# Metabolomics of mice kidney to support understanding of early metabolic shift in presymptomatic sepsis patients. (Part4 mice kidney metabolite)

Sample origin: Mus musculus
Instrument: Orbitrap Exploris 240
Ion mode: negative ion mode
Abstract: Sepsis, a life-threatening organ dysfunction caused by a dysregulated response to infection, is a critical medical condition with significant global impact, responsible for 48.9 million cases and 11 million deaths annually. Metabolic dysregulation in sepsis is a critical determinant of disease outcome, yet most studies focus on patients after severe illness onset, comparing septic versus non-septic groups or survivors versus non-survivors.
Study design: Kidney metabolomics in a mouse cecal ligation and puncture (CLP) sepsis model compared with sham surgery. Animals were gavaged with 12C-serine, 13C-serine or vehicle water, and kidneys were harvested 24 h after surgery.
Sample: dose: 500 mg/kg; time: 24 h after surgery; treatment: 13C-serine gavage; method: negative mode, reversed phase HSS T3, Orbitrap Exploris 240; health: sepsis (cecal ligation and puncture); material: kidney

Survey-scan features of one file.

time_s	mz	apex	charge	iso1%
448	353.014	1.2e5	-	-
448	139.113	1.1e5	-	-
448	491.301	6.4e5	1	26
448	720.883	1.6e5	2	56
449	518.320	4.2e5	1	32
449	386.230	1.8e5	1	16
449	514.307	1.5e5	-	-
449	304.122	1.2e5	-	-
450	165.979	2.3e5	-	-
450	159.103	1.0e5	-	-
450	647.345	5.5e5	1	29
450	637.316	4.8e5	1	28
450	715.332	3.3e5	1	31
450	664.335	3.0e5	1	34
450	660.322	1.4e5	1	31
450	935.494	1.2e5	3	173
451	241.039	2.6e5	-	-
451	255.160	2.0e5	-	-
451	287.044	1.8e5	-	-
451	169.123	1.2e5	-	-
451	349.202	1.2e5	-	-
452	225.150	6.9e5	1	16
452	101.934	2.8e5	-	-
452	435.958	2.7e5	-	-
452	269.140	1.8e5	-	-
452	185.118	1.2e5	-	-
452	655.368	9.7e4	1	35
453	518.179	2.2e5	1	18
453	270.117	1.3e5	-	-
453	467.182	1.0e5	-	-
454	228.160	3.7e5	-	-
454	906.490	3.4e5	1	49
454	933.509	2.3e5	1	51
454	799.476	1.8e5	1	36
454	929.496	1.3e5	1	44
454	417.213	1.8e5	1	23
455	250.976	1.7e5	-	-
455	257.176	1.3e5	-	-
455	134.987	1.1e5	-	-
456	345.155	1.5e5	-	-
456	152.035	9.6e4	-	-
457	309.101	5.3e5	1	13
459	700.360	2.5e5	1	55
459	462.878	9.7e4	-	-
460	431.229	5.1e5	1	22
460	227.129	2.8e5	-	-
461	215.129	5.4e5	1	14
461	299.198	4.8e5	1	18
462	373.045	3.7e5	1	26
462	329.085	2.2e5	-	-
462	415.234	1.1e5	-	-
464	363.042	2.4e5	-	-
464	199.134	2.4e5	-	-
464	317.037	2.2e5	-	-
464	387.099	2.0e5	-	-
464	371.104	1.4e5	-	-
464	173.118	1.3e5	-	-
464	342.101	1.1e5	-	-
464	431.030	1.1e5	-	-
464	421.227	1.0e5	1	28
464	413.975	6.9e5	1	28
464	298.047	2.8e5	-	-
464	299.043	1.9e5	-	-
464	281.027	1.9e5	-	-
464	315.058	1.6e5	-	-
464	223.028	1.5e5	-	-
466	426.968	1.3e5	-	-
466	101.934	5.1e5	-	-
467	253.145	1.7e5	-	-
468	459.981	1.3e5	-	-
468	489.973	9.2e4	-	-
468	193.087	1.0e5	-	-
470	396.960	7.3e5	1	24
470	381.987	6.0e5	1	20
470	321.982	4.7e5	1	25
470	363.924	3.2e5	-	-
470	371.958	2.6e5	-	-
470	365.922	2.2e5	1	19
470	370.003	2.2e5	-	-
470	239.060	2.0e5	-	-
470	355.029	1.8e5	-	-
470	427.989	1.5e5	-	-
470	400.972	1.5e5	-	-
470	386.931	1.4e5	-	-
470	484.915	1.3e5	-	-
470	447.980	1.2e5	-	-
470	223.028	1.1e5	-	-
470	338.984	1.1e5	-	-
470	469.928	1.0e5	-	-
470	451.970	3.4e5	-	-
470	377.946	1.4e5	-	-
472	115.921	3.0e5	-	-
472	229.145	1.7e5	-	-
474	315.181	1.5e5	-	-
475	488.238	1.8e5	-	-
475	459.980	1.1e5	-	-
475	316.948	1.1e5	-	-
475	420.251	1.1e5	-	-
475	443.949	2.4e5	1	25
478	438.098	2.4e5	1	27
478	428.070	2.0e5	-	-
478	407.169	2.0e5	-	-
478	239.067	1.1e5	-	-
479	435.206	1.2e5	-	-
481	331.249	3.0e5	-	-
481	239.129	2.9e5	-	-
481	473.996	1.2e5	1	34
481	195.139	1.1e5	-	-
482	472.834	3.0e5	-	-
483	429.988	4.5e5	-	-
483	419.959	3.2e5	-	-
483	401.993	1.3e5	-	-
483	421.956	1.2e5	-	-
483	416.008	9.9e4	-	-
483	194.082	9.3e4	-	-
483	243.160	1.8e5	-	-
483	476.776	9.4e4	-	-
485	601.323	1.3e5	-	-
487	380.015	3.2e5	-	-
487	390.044	3.2e5	-	-
487	299.150	3.1e5	-	-
487	326.903	3.1e5	-	-
487	334.010	1.6e5	-	-
487	479.926	1.4e5	-	-
487	344.038	1.3e5	-	-
487	489.954	1.2e5	-	-
487	362.049	1.1e5	-	-
487	382.012	1.0e5	-	-
487	346.054	1.4e5	-	-
487	227.165	1.3e5	-	-
487	336.025	9.8e4	-	-
488	411.305	1.7e5	-	-
488	443.949	1.3e5	-	-
488	457.311	1.0e5	-	-
491	182.897	1.0e5	-	-
493	310.931	9.8e4	-	-
493	404.846	9.0e4	-	-
494	194.082	2.6e5	-	-
497	470.979	5.5e5	1	31
497	456.006	3.0e5	-	-
497	525.988	3.0e5	1	34
497	437.943	1.9e5	-	-
497	444.022	1.6e5	1	23
497	445.977	1.3e5	-	-
497	451.967	1.3e5	-	-
497	429.047	1.3e5	-	-
497	474.992	1.0e5	-	-
497	460.950	9.1e4	-	-
497	540.821	1.4e5	-	-
497	456.861	1.2e5	-	-
497	439.941	1.1e5	-	-
498	129.976	9.9e4	-	-
499	371.901	9.8e4	-	-
502	143.935	1.6e5	-	-
502	129.867	1.5e5	-	-
502	219.952	1.1e5	-	-
502	223.902	1.0e5	-	-
505	343.260	2.6e5	1	20
506	286.051	1.8e5	-	-
506	328.213	1.7e5	-	-
506	147.947	9.9e4	-	-
506	122.894	9.5e4	-	-
506	488.828	9.0e4	-	-
507	180.900	2.7e5	-	-
507	203.906	1.4e5	-	-
508	394.890	3.5e5	-	-
508	299.234	9.7e4	-	-
508	223.901	9.1e4	-	-
509	239.067	3.7e5	1	9
509	150.877	1.2e5	-	-
509	162.839	1.0e5	-	-
510	333.135	2.4e5	1	20
510	387.286	1.2e5	-	-
510	148.879	3.7e5	-	-
510	228.846	1.7e5	-	-
510	350.125	1.6e5	-	-
510	401.123	1.3e5	-	-
510	183.848	1.1e5	-	-
510	160.842	1.0e5	-	-
511	517.968	3.9e5	1	39
511	207.837	3.1e5	-	-
511	507.939	1.9e5	-	-
511	226.892	1.5e5	-	-
511	161.850	1.4e5	-	-
511	509.936	9.4e4	-	-
512	618.763	1.1e5	-	-
512	243.890	1.5e5	-	-
514	365.140	1.7e5	1	15
514	192.929	1.3e5	-	-
514	335.862	1.0e5	-	-
514	238.875	2.8e5	-	-
515	170.871	1.1e5	-	-
515	524.849	9.4e4	-	-
516	201.889	3.6e5	-	-
516	279.905	2.0e5	-	-
516	458.001	1.2e5	-	-
516	163.847	1.4e5	-	-
516	230.843	1.2e5	-	-
517	443.831	1.1e5	-	-
517	205.840	2.8e5	-	-
